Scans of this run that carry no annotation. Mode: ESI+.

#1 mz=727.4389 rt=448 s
```
'227.203' '6'
'326.906' '5'
'727.434' '100'
```

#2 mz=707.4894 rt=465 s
```
'124.079' '5'
'705.414' '7'
'707.492' '100'
```

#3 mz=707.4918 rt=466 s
```
'644.010' '5'
'707.490' '100'
```

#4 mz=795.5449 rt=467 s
```
'184.071' '17'
'795.543' '100'
```

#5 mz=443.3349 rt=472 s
```
'283.260' '5'
'284.268' '5'
'340.321' '10'
'443.334' '100'
```

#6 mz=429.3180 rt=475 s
```
'131.086' '6'
'158.965' '5'
'311.293' '24'
'312.296' '6'
'429.318' '100'
```

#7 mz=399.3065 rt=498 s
```
'264.270' '5'
'311.295' '100'
'312.297' '23'
'399.307' '51'
```

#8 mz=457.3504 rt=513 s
```
'189.163' '6'
'457.349' '100'
```

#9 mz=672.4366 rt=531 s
```
'200.954' '11'
'216.922' '9'
'669.408' '6'
'670.385' '6'
'672.434' '100'
```

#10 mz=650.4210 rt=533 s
```
'193.082' '6'
'283.266' '6'
'647.472' '45'
'648.490' '11'
'650.420' '100'
```

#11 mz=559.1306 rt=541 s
```
'301.061' '6'
'559.130' '100'
```

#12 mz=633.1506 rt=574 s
```
'184.888' '3'
'197.073' '2'
'255.121' '3'
'301.058' '3'
'329.244' '3'
'355.070' '3'
'356.072' '2'
'357.069' '8'
'631.457' '3'
'631.508' '3'
'633.149' '100'
```

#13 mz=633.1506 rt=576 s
```
'158.963' '2'
'225.065' '4'
'233.119' '2'
'242.846' '3'
'283.266' '3'
'284.824' '3'
'358.072' '2'
'631.411' '4'
'631.499' '4'
'633.149' '100'
```

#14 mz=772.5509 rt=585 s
```
'80.948' '6'
'137.056' '5'
'148.003' '19'
'184.073' '100'
'488.218' '5'
'488.282' '44'
'489.282' '19'
'490.284' '6'
'588.551' '5'
```

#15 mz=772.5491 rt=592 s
```
'148.004' '18'
'162.980' '4'
'184.074' '100'
'279.154' '4'
'339.296' '4'
'488.282' '40'
'489.284' '21'
'490.286' '4'
```

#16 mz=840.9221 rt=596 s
```
'146.983' '15'
'184.074' '100'
'185.076' '6'
'446.716' '5'
'654.608' '9'
'655.621' '7'
'661.612' '30'
'697.646' '7'
'778.605' '16'
'779.572' '14'
'780.628' '8'
'837.678' '14'
'838.633' '8'
```

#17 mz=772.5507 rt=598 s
```
'148.002' '28'
'184.073' '100'
'185.076' '6'
'198.969' '4'
'235.126' '5'
'488.280' '44'
'489.282' '13'
'490.270' '4'
'591.566' '5'
'633.615' '5'
'769.494' '4'
```

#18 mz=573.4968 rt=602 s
```
'173.155' '5'
'181.082' '5'
'184.889' '8'
'242.848' '5'
'255.122' '6'
'293.135' '5'
'428.000' '5'
'441.215' '5'
'571.467' '5'
'573.496' '100'
```

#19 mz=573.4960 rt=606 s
```
'123.042' '5'
'128.955' '6'
'195.099' '6'
'571.297' '5'
'571.462' '9'
'573.497' '100'
```

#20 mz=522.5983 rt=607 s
```
'123.041' '2'
'184.076' '2'
'184.889' '2'
'270.309' '3'
'293.154' '1'
'298.349' '3'
'519.311' '2'
'522.598' '100'
```

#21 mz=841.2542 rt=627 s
```
'146.982' '7'
'173.157' '5'
'184.073' '38'
'221.113' '6'
'342.772' '5'
'357.140' '5'
'661.615' '17'
'662.609' '6'
'841.253' '100'
```

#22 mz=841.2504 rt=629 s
```
'117.092' '5'
'123.043' '5'
'184.072' '28'
'237.112' '6'
'253.099' '5'
'337.270' '5'
'654.622' '5'
'661.612' '25'
'841.251' '100'
```

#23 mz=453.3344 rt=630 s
```
'80.949' '5'
'123.044' '9'
'166.119' '7'
'177.088' '5'
'184.889' '7'
'187.036' '100'
'188.041' '12'
'209.074' '7'
'211.092' '8'
'235.092' '6'
'237.115' '6'
'451.254' '5'
'453.335' '18'
```

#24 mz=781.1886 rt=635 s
```
'184.072' '3'
'192.003' '5'
'285.014' '4'
'301.058' '3'
'339.288' '6'
'343.022' '4'
'355.073' '12'
'356.069' '6'
'357.068' '9'
'360.036' '4'
'361.027' '3'
'371.099' '4'
'439.218' '3'
'781.188' '100'
```

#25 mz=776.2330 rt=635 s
```
'148.003' '37'
'184.074' '60'
'223.065' '30'
'281.051' '18'
'285.015' '19'
'299.059' '30'
'355.069' '100'
'356.072' '51'
'357.069' '30'
'359.029' '39'
'372.096' '19'
'429.092' '19'
'488.281' '35'
'489.285' '20'
```

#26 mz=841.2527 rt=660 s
```
'137.056' '2'
'267.120' '3'
'335.223' '3'
'429.284' '2'
'818.555' '3'
'841.255' '100'
```

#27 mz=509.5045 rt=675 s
```
'123.040' '12'
'181.083' '9'
'226.216' '24'
'253.262' '13'
'254.247' '85'
'255.249' '17'
'271.273' '17'
'281.297' '14'
'282.279' '100'
'283.280' '24'
'299.314' '14'
'310.307' '31'
'507.280' '10'
'507.326' '33'
```

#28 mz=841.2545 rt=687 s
```
'115.112' '2'
'181.086' '2'
'197.078' '1'
'237.109' '1'
'251.124' '1'
'272.201' '1'
'283.123' '1'
'339.141' '2'
'423.163' '1'
'841.253' '100'
```

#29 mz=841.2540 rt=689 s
```
'137.057' '2'
'151.072' '1'
'173.151' '1'
'237.076' '1'
'271.112' '1'
'295.152' '2'
'309.132' '2'
'841.255' '100'
```

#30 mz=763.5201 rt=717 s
```
'101.071' '100'
'102.075' '9'
'123.042' '10'
'205.081' '6'
'216.920' '7'
'321.165' '6'
'369.186' '5'
'760.508' '10'
'760.756' '9'
'761.023' '14'
'761.582' '7'
```

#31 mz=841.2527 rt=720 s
```
'123.039' '1'
'173.151' '1'
'226.953' '2'
'443.227' '1'
'838.359' '1'
'841.253' '100'
```

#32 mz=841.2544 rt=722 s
```
'173.151' '1'
'214.154' '3'
'233.172' '1'
'401.119' '1'
'468.980' '1'
'559.531' '1'
'838.562' '2'
'839.559' '1'
'841.254' '100'
```

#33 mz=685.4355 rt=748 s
```
'123.041' '7'
'181.083' '4'
'197.075' '4'
'216.921' '4'
'226.949' '10'
'309.134' '5'
'309.167' '4'
'311.145' '4'
'325.168' '4'
'337.161' '4'
'381.175' '3'
'683.434' '9'
'683.630' '8'
'685.434' '100'
```

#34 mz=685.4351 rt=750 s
```
'90.976' '4'
'123.040' '7'
'158.963' '4'
'175.037' '5'
'209.076' '5'
'211.094' '5'
'226.951' '6'
'253.105' '5'
'353.194' '4'
'365.156' '4'
'683.312' '4'
'683.428' '11'
'683.628' '5'
'685.434' '100'
```

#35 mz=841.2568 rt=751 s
```
'132.989' '2'
'158.962' '2'
'175.035' '2'
'181.082' '3'
'211.093' '2'
'226.949' '4'
'309.168' '2'
'841.253' '100'
```

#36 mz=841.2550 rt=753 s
```
'181.082' '2'
'216.928' '2'
'837.616' '3'
'841.254' '100'
```

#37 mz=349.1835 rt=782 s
```
'132.986' '4'
'193.082' '4'
'209.076' '3'
'291.120' '5'
'291.154' '4'
'293.135' '4'
'333.166' '3'
'347.168' '16'
'347.258' '3'
'349.184' '100'
```

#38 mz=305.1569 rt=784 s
```
'91.054' '4'
'167.995' '7'
'303.145' '18'
'305.156' '100'
```

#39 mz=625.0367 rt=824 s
```
'477.989' '5'
'540.006' '12'
'558.017' '4'
'622.029' '100'
'623.032' '17'
```

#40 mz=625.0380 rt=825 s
```
'477.989' '4'
'540.006' '12'
'558.017' '4'
'622.029' '100'
'623.032' '17'
```

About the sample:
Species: Homo sapiens
Acquired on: maXis
Preparation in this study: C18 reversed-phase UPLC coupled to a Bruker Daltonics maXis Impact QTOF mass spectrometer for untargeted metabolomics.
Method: C18 RP-UPLC, Bruker maXis Impact
Dataset: ONR Fecal match - ONR Plasma match
MassIVE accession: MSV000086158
